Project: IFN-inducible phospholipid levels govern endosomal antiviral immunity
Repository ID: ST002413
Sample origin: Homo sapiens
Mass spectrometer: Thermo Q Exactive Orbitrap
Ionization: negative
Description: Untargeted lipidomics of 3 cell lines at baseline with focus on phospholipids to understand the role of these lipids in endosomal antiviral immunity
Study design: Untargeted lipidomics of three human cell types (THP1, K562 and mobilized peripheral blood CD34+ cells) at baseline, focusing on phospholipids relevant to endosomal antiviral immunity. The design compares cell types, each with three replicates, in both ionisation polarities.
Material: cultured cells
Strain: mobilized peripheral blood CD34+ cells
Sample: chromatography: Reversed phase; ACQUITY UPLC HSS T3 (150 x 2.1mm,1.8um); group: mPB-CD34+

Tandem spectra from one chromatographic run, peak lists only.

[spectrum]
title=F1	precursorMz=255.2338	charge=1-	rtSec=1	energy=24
x=253.217 y=2
x=255.233 y=100

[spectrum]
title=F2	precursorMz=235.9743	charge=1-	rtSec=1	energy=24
x=59.013 y=100
x=60.016 y=2
x=191.983 y=6
x=207.953 y=3
x=235.976 y=2

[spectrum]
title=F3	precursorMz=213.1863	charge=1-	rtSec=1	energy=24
x=59.012 y=15
x=63.022 y=4
x=78.958 y=15
x=169.919 y=8
x=180.859 y=12
x=213.186 y=100

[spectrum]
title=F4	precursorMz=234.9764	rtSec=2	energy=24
x=59.013 y=100
x=191.984 y=9
x=207.953 y=4
x=208.952 y=2
x=234.977 y=2

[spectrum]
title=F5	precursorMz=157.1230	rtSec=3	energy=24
x=57.033 y=5
x=59.013 y=20
x=78.958 y=4
x=80.049 y=4
x=90.889 y=3
x=99.925 y=6
x=100.932 y=10
x=113.096 y=12
x=113.925 y=10
x=115.920 y=33
x=116.927 y=11
x=130.040 y=5
x=139.075 y=4
x=157.123 y=100

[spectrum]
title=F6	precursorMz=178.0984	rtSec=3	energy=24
x=59.013 y=100
x=78.958 y=7
x=89.924 y=12
x=90.922 y=6
x=90.932 y=12
x=91.920 y=10
x=91.930 y=5
x=92.928 y=8
x=94.040 y=5
x=94.979 y=5
x=96.968 y=33
x=120.056 y=16
x=149.071 y=5
x=178.098 y=47

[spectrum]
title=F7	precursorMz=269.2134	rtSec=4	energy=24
x=59.012 y=100
x=144.182 y=26
x=188.010 y=23
x=267.234 y=38

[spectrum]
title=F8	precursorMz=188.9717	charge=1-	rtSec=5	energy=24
x=59.012 y=40
x=65.013 y=11
x=92.075 y=14
x=99.967 y=12
x=105.045 y=23
x=118.965 y=15
x=136.110 y=13
x=159.014 y=69
x=160.976 y=100
x=187.010 y=18

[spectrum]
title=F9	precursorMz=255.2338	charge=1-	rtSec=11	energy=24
x=253.218 y=1
x=255.234 y=100

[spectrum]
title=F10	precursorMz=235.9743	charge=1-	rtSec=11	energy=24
x=59.013 y=100
x=191.983 y=6
x=207.952 y=3
x=208.952 y=3
x=235.975 y=3

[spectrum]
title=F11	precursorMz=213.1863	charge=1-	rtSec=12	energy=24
x=59.013 y=9
x=71.080 y=5
x=78.958 y=15
x=90.984 y=6
x=149.837 y=4
x=168.920 y=8
x=168.989 y=5
x=179.860 y=5
x=180.858 y=7
x=213.186 y=100

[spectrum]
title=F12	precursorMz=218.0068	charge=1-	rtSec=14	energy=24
x=59.013 y=100
x=60.016 y=3
x=96.968 y=4
x=159.163 y=2
x=173.014 y=2
x=174.992 y=48
x=175.996 y=3
x=216.053 y=2
x=218.007 y=4

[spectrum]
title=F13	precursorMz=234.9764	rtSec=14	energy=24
x=59.013 y=100
x=190.986 y=2
x=191.984 y=9
x=207.953 y=3
x=208.951 y=2
x=234.977 y=2

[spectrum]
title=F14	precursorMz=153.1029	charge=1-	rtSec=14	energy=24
x=59.012 y=60
x=65.997 y=75
x=67.029 y=36
x=68.013 y=25
x=81.044 y=68
x=95.060 y=100
x=108.043 y=24
x=133.076 y=32
x=133.085 y=25
x=136.174 y=22
x=140.961 y=21
x=151.088 y=39
x=153.102 y=48

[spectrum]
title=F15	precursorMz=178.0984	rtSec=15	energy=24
x=59.012 y=100
x=78.958 y=8
x=89.924 y=5
x=90.922 y=7
x=90.932 y=9
x=91.920 y=8
x=91.930 y=5
x=92.928 y=11
x=96.968 y=32
x=106.928 y=7
x=110.845 y=3
x=118.004 y=4
x=120.056 y=14
x=178.098 y=29

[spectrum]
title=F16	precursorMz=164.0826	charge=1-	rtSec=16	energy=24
x=59.012 y=59
x=79.028 y=45
x=83.024 y=60
x=90.922 y=69
x=96.968 y=100
x=105.045 y=69
x=106.040 y=65
x=115.920 y=42
x=118.923 y=53
x=119.962 y=38
x=120.056 y=70
x=121.028 y=60
x=138.055 y=97
x=164.081 y=68

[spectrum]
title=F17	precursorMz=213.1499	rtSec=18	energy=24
x=59.013 y=27
x=65.934 y=12
x=78.958 y=54
x=168.920 y=22
x=180.859 y=36
x=213.150 y=100

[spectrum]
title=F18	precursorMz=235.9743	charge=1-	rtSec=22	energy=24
x=59.013 y=100
x=191.984 y=7
x=207.952 y=4
x=235.976 y=3

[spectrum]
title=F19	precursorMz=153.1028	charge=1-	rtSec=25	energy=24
x=59.012 y=66
x=65.997 y=49
x=81.045 y=27
x=95.060 y=100
x=96.941 y=31
x=109.065 y=27
x=151.087 y=33
x=153.103 y=58

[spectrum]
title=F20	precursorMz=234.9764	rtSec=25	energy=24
x=59.013 y=100
x=175.963 y=2
x=191.983 y=8
x=207.952 y=4
x=208.951 y=3
x=234.978 y=2

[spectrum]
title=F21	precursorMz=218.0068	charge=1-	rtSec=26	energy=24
x=59.013 y=100
x=61.891 y=2
x=96.969 y=5
x=167.873 y=2
x=174.992 y=55
x=175.996 y=4

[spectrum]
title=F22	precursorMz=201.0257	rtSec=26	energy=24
x=59.013 y=100
x=82.906 y=4
x=111.060 y=4
x=116.927 y=14
x=157.035 y=9
x=159.015 y=6
x=159.893 y=6
x=199.134 y=9
x=199.170 y=36
x=201.025 y=28

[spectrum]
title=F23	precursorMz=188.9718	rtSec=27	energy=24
x=50.984 y=11
x=57.027 y=11
x=59.012 y=40
x=105.045 y=24
x=125.096 y=16
x=159.014 y=67
x=160.976 y=100
x=188.972 y=23

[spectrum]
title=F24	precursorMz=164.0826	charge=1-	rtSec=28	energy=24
x=59.012 y=62
x=83.023 y=36
x=90.922 y=39
x=96.968 y=68
x=105.044 y=59
x=106.040 y=71
x=115.920 y=82
x=118.923 y=81
x=120.055 y=72
x=121.028 y=82
x=121.051 y=45
x=138.055 y=82
x=151.952 y=42
x=164.082 y=100

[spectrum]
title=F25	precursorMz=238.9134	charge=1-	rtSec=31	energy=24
x=59.013 y=100
x=60.016 y=6
x=61.987 y=11
x=97.015 y=5
x=116.928 y=12
x=142.925 y=6
x=153.177 y=5
x=166.185 y=5
x=194.906 y=15
x=238.913 y=8

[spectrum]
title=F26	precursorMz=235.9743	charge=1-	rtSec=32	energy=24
x=59.013 y=100
x=60.016 y=2
x=191.983 y=6
x=207.952 y=3
x=209.949 y=2
x=235.975 y=3

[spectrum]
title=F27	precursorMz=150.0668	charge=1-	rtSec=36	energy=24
x=53.912 y=13
x=65.013 y=100
x=65.997 y=89
x=66.033 y=20
x=80.049 y=26
x=91.029 y=23
x=92.024 y=43
x=106.040 y=18
x=109.040 y=29
x=118.899 y=37
x=120.956 y=15
x=150.067 y=40

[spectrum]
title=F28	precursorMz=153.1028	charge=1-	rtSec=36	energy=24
x=59.012 y=81
x=65.013 y=28
x=65.997 y=67
x=67.029 y=54
x=80.049 y=28
x=81.044 y=55
x=93.044 y=28
x=95.060 y=100
x=109.039 y=43
x=120.896 y=30
x=136.016 y=33
x=145.091 y=28
x=151.087 y=36
x=153.103 y=86

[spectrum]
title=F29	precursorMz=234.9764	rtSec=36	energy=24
x=59.013 y=100
x=191.984 y=8
x=207.952 y=4
x=234.978 y=2

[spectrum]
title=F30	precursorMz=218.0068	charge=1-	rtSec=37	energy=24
x=59.012 y=100
x=60.016 y=4
x=132.982 y=2
x=174.992 y=53
x=218.009 y=4

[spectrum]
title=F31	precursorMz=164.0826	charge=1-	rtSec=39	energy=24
x=59.012 y=43
x=83.024 y=49
x=90.922 y=57
x=96.968 y=89
x=105.045 y=50
x=106.040 y=57
x=115.920 y=57
x=118.923 y=77
x=120.056 y=55
x=121.028 y=71
x=121.050 y=49
x=138.055 y=76
x=161.893 y=43
x=164.082 y=100

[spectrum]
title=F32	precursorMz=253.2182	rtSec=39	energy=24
x=135.162 y=20
x=181.212 y=22
x=202.995 y=24
x=249.854 y=20
x=253.219 y=100

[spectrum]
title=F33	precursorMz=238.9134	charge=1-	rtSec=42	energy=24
x=59.013 y=100
x=60.016 y=6
x=61.987 y=8
x=109.040 y=4
x=116.927 y=14
x=125.855 y=4
x=142.925 y=7
x=194.906 y=17
x=209.949 y=4
x=238.915 y=5

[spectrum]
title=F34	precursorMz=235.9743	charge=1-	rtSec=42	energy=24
x=59.013 y=100
x=191.983 y=7
x=207.952 y=4
x=208.951 y=2
x=209.949 y=2
x=235.975 y=2

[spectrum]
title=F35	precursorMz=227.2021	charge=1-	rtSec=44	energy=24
x=107.033 y=3
x=227.202 y=100

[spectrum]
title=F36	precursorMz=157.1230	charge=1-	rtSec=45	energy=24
x=57.974 y=3
x=59.013 y=22
x=59.089 y=3
x=99.925 y=8
x=100.932 y=7
x=113.096 y=11
x=113.925 y=6
x=115.920 y=24
x=116.928 y=12
x=130.040 y=8
x=157.123 y=100

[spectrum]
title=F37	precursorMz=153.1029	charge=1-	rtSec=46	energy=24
x=55.063 y=19
x=59.012 y=86
x=65.997 y=56
x=67.029 y=25
x=81.045 y=56
x=95.060 y=100
x=133.076 y=26
x=136.016 y=27
x=153.103 y=45

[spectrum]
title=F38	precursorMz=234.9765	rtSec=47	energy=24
x=59.013 y=100
x=191.983 y=8
x=207.953 y=4
x=234.978 y=2

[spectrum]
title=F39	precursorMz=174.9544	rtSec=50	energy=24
x=59.012 y=98
x=89.924 y=95
x=90.932 y=100
x=91.029 y=27
x=132.981 y=26
x=144.999 y=37
x=146.961 y=25
x=149.071 y=46

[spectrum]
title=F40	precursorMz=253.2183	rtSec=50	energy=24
x=139.133 y=14
x=201.040 y=14
x=213.004 y=14
x=253.219 y=100

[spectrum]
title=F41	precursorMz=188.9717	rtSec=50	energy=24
x=59.012 y=35
x=90.970 y=12
x=105.045 y=16
x=118.965 y=15
x=125.097 y=13
x=132.056 y=15
x=159.014 y=68
x=160.015 y=17
x=160.976 y=100
x=161.013 y=20
x=161.892 y=13
x=176.129 y=12
x=187.010 y=14
x=188.972 y=34

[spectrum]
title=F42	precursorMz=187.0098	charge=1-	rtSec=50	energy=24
x=59.012 y=49
x=78.979 y=15
x=82.991 y=14
x=141.128 y=17
x=159.015 y=100
x=160.016 y=22
x=185.118 y=65
x=185.154 y=97
x=187.010 y=24

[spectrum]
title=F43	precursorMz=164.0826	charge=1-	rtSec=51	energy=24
x=59.012 y=49
x=83.024 y=62
x=90.922 y=55
x=96.968 y=92
x=105.045 y=44
x=106.040 y=68
x=115.919 y=44
x=117.947 y=37
x=118.923 y=100
x=120.056 y=63
x=121.028 y=87
x=138.055 y=61
x=161.893 y=40
x=164.082 y=72

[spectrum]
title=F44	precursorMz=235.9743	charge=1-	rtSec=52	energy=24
x=59.013 y=100
x=191.984 y=7
x=207.952 y=3
x=208.951 y=2
x=235.973 y=3

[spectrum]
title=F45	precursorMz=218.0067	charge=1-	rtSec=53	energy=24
x=59.013 y=100
x=96.959 y=6
x=116.928 y=5
x=174.992 y=51
x=175.995 y=4
x=199.851 y=6
x=218.007 y=4

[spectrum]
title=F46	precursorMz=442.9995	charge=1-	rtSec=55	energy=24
x=57.054 y=27
x=91.893 y=28
x=96.968 y=30
x=99.925 y=100
x=128.079 y=28
x=137.014 y=31
x=175.971 y=27
x=249.874 y=33
x=355.021 y=63
x=356.021 y=32
x=368.995 y=41
x=387.009 y=67
x=413.999 y=50
x=442.999 y=61

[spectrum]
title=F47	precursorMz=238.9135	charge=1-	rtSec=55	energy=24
x=59.013 y=100
x=60.016 y=6
x=61.017 y=5
x=116.928 y=26
x=142.924 y=6
x=194.905 y=31
x=195.906 y=6
x=238.913 y=11

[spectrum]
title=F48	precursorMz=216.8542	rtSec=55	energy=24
x=59.013 y=100
x=60.016 y=2
x=96.959 y=6
x=116.927 y=4
x=174.992 y=50
x=175.996 y=3
x=199.851 y=5
x=215.010 y=3
x=216.854 y=13

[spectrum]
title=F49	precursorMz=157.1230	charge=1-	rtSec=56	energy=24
x=59.012 y=14
x=69.033 y=5
x=78.958 y=6
x=85.028 y=4
x=96.959 y=5
x=97.064 y=4
x=100.932 y=7
x=113.096 y=12
x=113.925 y=4
x=115.920 y=24
x=116.927 y=10
x=130.040 y=4
x=139.075 y=4
x=157.123 y=100

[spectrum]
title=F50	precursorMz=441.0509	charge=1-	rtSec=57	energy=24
x=78.958 y=14
x=96.968 y=100
x=137.167 y=2
x=171.877 y=3
x=227.799 y=2
x=242.263 y=2
x=255.093 y=9
x=273.104 y=7
x=280.077 y=3
x=299.083 y=28
x=314.946 y=3
x=317.094 y=4
x=343.073 y=17
x=344.076 y=4

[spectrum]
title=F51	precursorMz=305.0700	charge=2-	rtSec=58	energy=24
x=55.649 y=20
x=61.257 y=21
x=61.637 y=22
x=62.334 y=20
x=68.122 y=22
x=79.529 y=21
x=93.767 y=21
x=110.215 y=23
x=128.034 y=100
x=218.945 y=23

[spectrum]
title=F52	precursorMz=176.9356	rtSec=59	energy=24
x=78.958 y=100
x=158.925 y=35
x=176.935 y=45

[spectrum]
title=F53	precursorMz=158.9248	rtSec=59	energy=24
x=58.028 y=1
x=74.023 y=1
x=78.958 y=38
x=96.968 y=5
x=97.065 y=2
x=99.925 y=4
x=100.933 y=1
x=115.075 y=1
x=115.920 y=4
x=116.928 y=2
x=118.050 y=1
x=157.086 y=1
x=157.123 y=3
x=158.925 y=100

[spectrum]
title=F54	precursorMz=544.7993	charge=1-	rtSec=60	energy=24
x=92.076 y=50
x=169.013 y=41
x=173.877 y=42
x=249.278 y=44
x=267.209 y=44
x=330.835 y=58
x=331.832 y=42
x=348.845 y=100
x=349.840 y=93
x=410.062 y=50

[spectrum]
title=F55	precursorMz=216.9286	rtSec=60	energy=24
x=78.958 y=27
x=88.039 y=3
x=96.968 y=100
x=173.093 y=2
x=198.917 y=13

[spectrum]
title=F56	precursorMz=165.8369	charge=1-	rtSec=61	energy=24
x=75.007 y=3
x=78.958 y=25
x=81.045 y=1
x=82.029 y=1
x=96.968 y=2
x=109.040 y=2
x=121.028 y=3
x=124.014 y=1
x=125.071 y=1
x=126.055 y=1
x=129.018 y=1
x=138.055 y=1
x=163.840 y=46
x=165.837 y=100

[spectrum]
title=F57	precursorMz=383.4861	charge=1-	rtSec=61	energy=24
x=70.945 y=41
x=89.968 y=38
x=123.948 y=26
x=140.975 y=78
x=142.972 y=100
x=144.969 y=32
x=378.114 y=33

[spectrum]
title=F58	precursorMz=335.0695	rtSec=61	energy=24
x=236.903 y=12
x=237.092 y=100
x=237.117 y=2
x=238.094 y=11

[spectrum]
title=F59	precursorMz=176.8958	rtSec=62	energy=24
x=78.917 y=2
x=78.958 y=100
x=158.925 y=34

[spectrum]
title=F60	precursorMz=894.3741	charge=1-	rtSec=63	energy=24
x=92.073 y=3
x=92.927 y=100
x=94.924 y=70
x=96.921 y=10
x=117.864 y=3
x=150.886 y=11
x=152.883 y=7
x=154.880 y=4
x=210.842 y=5
x=266.805 y=8
x=268.803 y=10
x=270.799 y=8
x=272.796 y=4
x=342.230 y=3

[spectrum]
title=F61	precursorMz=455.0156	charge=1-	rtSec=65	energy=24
x=59.012 y=13
x=92.927 y=4
x=127.000 y=100
x=128.004 y=3
x=141.016 y=98
x=142.020 y=5
x=209.004 y=12
x=223.020 y=8
x=291.008 y=5

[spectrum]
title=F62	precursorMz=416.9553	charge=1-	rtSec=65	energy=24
x=89.023 y=9
x=92.073 y=5
x=92.927 y=5
x=94.924 y=7
x=102.956 y=100
x=112.985 y=5
x=116.971 y=68
x=127.000 y=15
x=141.016 y=7
x=171.027 y=26
x=184.959 y=10
x=236.865 y=3
x=252.949 y=2
x=266.965 y=4

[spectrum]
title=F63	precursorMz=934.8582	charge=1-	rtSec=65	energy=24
x=92.927 y=64
x=94.924 y=37
x=116.971 y=100
x=118.968 y=25
x=127.000 y=33
x=141.016 y=85
x=232.890 y=18
x=256.934 y=17
x=291.008 y=27
x=292.846 y=26
x=305.025 y=20
x=314.893 y=27
x=316.891 y=27
x=338.938 y=19

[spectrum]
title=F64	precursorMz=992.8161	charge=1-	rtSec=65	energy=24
x=92.927 y=52
x=94.924 y=36
x=102.956 y=22
x=116.971 y=100
x=118.968 y=44
x=127.001 y=28
x=141.016 y=94
x=198.976 y=18
x=266.964 y=20
x=280.979 y=28
x=305.025 y=26
x=338.938 y=20
x=348.966 y=21
x=362.984 y=19

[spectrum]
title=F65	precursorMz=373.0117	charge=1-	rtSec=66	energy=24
x=59.012 y=13
x=127.000 y=100
x=128.004 y=3
x=141.016 y=72
x=142.020 y=3
x=209.004 y=5
x=223.020 y=2

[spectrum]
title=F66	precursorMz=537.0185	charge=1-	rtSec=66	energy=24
x=59.012 y=8
x=127.000 y=80
x=128.004 y=3
x=141.016 y=100
x=142.019 y=5
x=209.004 y=18
x=223.020 y=16
x=291.008 y=14
x=305.024 y=6

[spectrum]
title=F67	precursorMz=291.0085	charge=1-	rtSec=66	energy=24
x=59.013 y=32
x=127.000 y=100
x=128.004 y=4
x=141.016 y=46
x=142.019 y=3

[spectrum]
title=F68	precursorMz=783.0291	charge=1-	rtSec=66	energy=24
x=59.012 y=7
x=116.972 y=5
x=127.000 y=47
x=141.016 y=100
x=142.019 y=4
x=209.004 y=20
x=223.020 y=32
x=291.008 y=38
x=305.024 y=38
x=306.028 y=4
x=373.011 y=16
x=387.027 y=13
x=454.932 y=4
x=468.944 y=3

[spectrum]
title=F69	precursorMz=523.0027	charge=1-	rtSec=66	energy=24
x=59.012 y=5
x=112.985 y=20
x=127.000 y=100
x=128.004 y=3
x=141.016 y=51
x=142.019 y=2
x=194.988 y=6
x=209.004 y=20
x=223.020 y=7
x=276.992 y=7
x=291.008 y=10

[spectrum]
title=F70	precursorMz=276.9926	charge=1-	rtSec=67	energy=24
x=59.013 y=14
x=112.985 y=60
x=127.000 y=100
x=128.004 y=3
x=141.016 y=12

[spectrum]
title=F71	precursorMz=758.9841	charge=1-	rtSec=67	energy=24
x=102.956 y=26
x=116.971 y=100
x=127.000 y=17
x=141.016 y=33
x=184.959 y=9
x=198.975 y=25
x=209.004 y=6
x=223.020 y=10
x=266.964 y=32
x=280.979 y=46
x=291.008 y=9
x=305.023 y=8
x=348.967 y=22
x=362.982 y=21

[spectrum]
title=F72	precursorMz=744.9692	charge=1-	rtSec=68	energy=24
x=59.013 y=19
x=102.956 y=46
x=116.971 y=100
x=127.000 y=29
x=141.016 y=81
x=184.960 y=15
x=198.975 y=20
x=223.020 y=18
x=266.964 y=39
x=280.979 y=29
x=291.008 y=14
x=305.023 y=20
x=348.967 y=27
x=362.982 y=18

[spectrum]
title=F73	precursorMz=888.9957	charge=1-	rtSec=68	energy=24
x=116.971 y=24
x=118.968 y=9
x=127.000 y=21
x=141.016 y=100
x=198.976 y=7
x=209.005 y=7
x=223.020 y=29
x=280.979 y=14
x=291.009 y=9
x=305.024 y=35
x=338.938 y=8
x=362.983 y=13
x=387.027 y=22
x=444.984 y=7

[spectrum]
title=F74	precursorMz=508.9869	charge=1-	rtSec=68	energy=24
x=59.013 y=7
x=92.076 y=5
x=112.985 y=55
x=127.000 y=100
x=141.016 y=61
x=194.988 y=18
x=209.005 y=13
x=223.021 y=10
x=228.217 y=4
x=263.015 y=6
x=276.992 y=18
x=291.009 y=7
x=368.939 y=4

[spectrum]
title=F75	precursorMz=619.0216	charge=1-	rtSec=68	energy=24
x=59.012 y=7
x=127.000 y=68
x=141.016 y=100
x=142.020 y=4
x=209.004 y=20
x=223.020 y=23
x=291.008 y=24
x=305.024 y=17
x=373.010 y=4
x=387.028 y=2

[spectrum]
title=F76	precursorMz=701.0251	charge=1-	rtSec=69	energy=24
x=59.012 y=6
x=127.000 y=56
x=128.003 y=2
x=141.016 y=100
x=142.019 y=3
x=209.004 y=24
x=223.020 y=31
x=291.008 y=33
x=292.012 y=2
x=305.024 y=28
x=373.011 y=11
x=387.027 y=6
x=454.931 y=2

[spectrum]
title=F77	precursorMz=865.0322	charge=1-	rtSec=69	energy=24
x=127.000 y=44
x=141.016 y=100
x=209.004 y=23
x=223.020 y=44
x=291.008 y=51
x=292.011 y=4
x=305.024 y=60
x=306.027 y=4
x=373.011 y=28
x=387.027 y=31
x=454.934 y=4
x=455.016 y=7
x=469.029 y=6
x=536.934 y=4

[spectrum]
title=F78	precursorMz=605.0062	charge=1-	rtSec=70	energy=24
x=59.012 y=5
x=112.985 y=19
x=127.000 y=100
x=128.004 y=4
x=141.016 y=67
x=142.020 y=3
x=194.989 y=8
x=209.004 y=27
x=223.020 y=11
x=276.993 y=14
x=291.008 y=26
x=305.024 y=7
x=358.996 y=3
x=373.012 y=3

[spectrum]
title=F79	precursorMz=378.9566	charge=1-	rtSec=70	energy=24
x=92.071 y=2
x=92.076 y=3
x=102.093 y=2
x=116.971 y=100
x=141.016 y=11
x=198.975 y=3

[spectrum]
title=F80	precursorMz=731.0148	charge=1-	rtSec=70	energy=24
x=59.012 y=6
x=141.016 y=100
x=142.020 y=4
x=223.020 y=33
x=305.024 y=36
x=306.025 y=3
x=386.946 y=4
x=387.026 y=8
x=468.946 y=4

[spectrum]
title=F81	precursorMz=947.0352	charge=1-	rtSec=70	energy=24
x=127.000 y=35
x=141.016 y=100
x=209.004 y=21
x=223.020 y=41
x=291.008 y=51
x=305.024 y=74
x=306.028 y=6
x=373.011 y=39
x=387.027 y=44
x=388.031 y=5
x=455.016 y=13
x=469.029 y=10
x=536.934 y=7
x=550.948 y=6

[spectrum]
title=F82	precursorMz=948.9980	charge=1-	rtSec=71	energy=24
x=127.000 y=42
x=141.016 y=100
x=142.020 y=8
x=209.004 y=21
x=223.020 y=38
x=291.008 y=48
x=292.012 y=6
x=305.024 y=58
x=306.027 y=11
x=373.011 y=35
x=387.027 y=31
x=388.032 y=6
x=455.014 y=9
x=469.030 y=6

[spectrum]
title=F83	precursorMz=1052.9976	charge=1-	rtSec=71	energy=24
x=92.077 y=8
x=116.972 y=14
x=127.000 y=28
x=141.016 y=100
x=209.004 y=9
x=223.020 y=28
x=280.979 y=18
x=291.008 y=16
x=305.024 y=39
x=362.984 y=14
x=373.011 y=8
x=387.025 y=25
x=410.989 y=12
x=469.031 y=8

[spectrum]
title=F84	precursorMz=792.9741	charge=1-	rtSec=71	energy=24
x=59.012 y=14
x=92.075 y=16
x=116.971 y=42
x=118.968 y=39
x=127.000 y=39
x=141.016 y=100
x=200.973 y=14
x=223.020 y=21
x=280.979 y=15
x=282.977 y=21
x=305.024 y=19
x=314.968 y=11
x=364.981 y=11
x=396.974 y=14

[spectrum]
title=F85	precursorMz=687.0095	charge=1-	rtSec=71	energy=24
x=59.012 y=7
x=112.985 y=14
x=127.000 y=100
x=141.016 y=78
x=194.989 y=8
x=209.004 y=38
x=223.020 y=18
x=276.992 y=19
x=291.008 y=46
x=292.012 y=4
x=305.024 y=17
x=358.996 y=6
x=372.929 y=4
x=373.012 y=11

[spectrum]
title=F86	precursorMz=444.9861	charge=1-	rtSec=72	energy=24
x=116.971 y=100
x=117.975 y=3
x=141.016 y=14
x=198.975 y=8
x=280.979 y=4

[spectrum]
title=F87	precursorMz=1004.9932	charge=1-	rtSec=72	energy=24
x=92.073 y=32
x=116.971 y=58
x=127.000 y=67
x=141.016 y=100
x=198.976 y=22
x=223.020 y=30
x=266.964 y=32
x=280.979 y=58
x=291.008 y=37
x=305.024 y=53
x=348.967 y=34
x=362.982 y=39
x=430.969 y=19
x=444.987 y=26

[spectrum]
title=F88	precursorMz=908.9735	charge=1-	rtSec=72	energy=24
x=92.071 y=17
x=92.077 y=18
x=116.971 y=54
x=127.000 y=53
x=141.016 y=100
x=198.975 y=17
x=223.020 y=28
x=252.947 y=17
x=266.963 y=32
x=280.980 y=42
x=291.009 y=29
x=305.024 y=18
x=348.968 y=32
x=362.983 y=22

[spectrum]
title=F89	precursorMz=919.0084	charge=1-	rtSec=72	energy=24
x=112.985 y=25
x=127.000 y=100
x=141.016 y=97
x=209.004 y=35
x=223.021 y=27
x=276.990 y=47
x=291.008 y=92
x=305.025 y=31
x=328.985 y=30
x=358.996 y=36
x=373.012 y=41
x=387.027 y=18
x=410.990 y=25
x=522.920 y=23

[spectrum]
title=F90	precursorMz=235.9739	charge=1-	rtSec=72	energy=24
x=59.013 y=100
x=92.927 y=5
x=94.923 y=2
x=96.968 y=3
x=136.917 y=2
x=154.062 y=2
x=154.928 y=6
x=191.984 y=7
x=207.952 y=2
x=235.975 y=3

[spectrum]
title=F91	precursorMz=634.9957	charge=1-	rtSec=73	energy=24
x=59.012 y=7
x=127.000 y=23
x=141.016 y=100
x=142.019 y=7
x=209.005 y=6
x=223.020 y=23
x=224.024 y=2
x=291.008 y=8
x=305.024 y=19
x=306.027 y=3
x=372.928 y=4
x=386.944 y=7
x=387.026 y=3
x=468.947 y=2
